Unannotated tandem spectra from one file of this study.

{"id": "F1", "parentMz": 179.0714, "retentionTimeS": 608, "peak_mz": [136.017, 137.024, 179.071], "y": [0.240, 0.227, 1.000]}
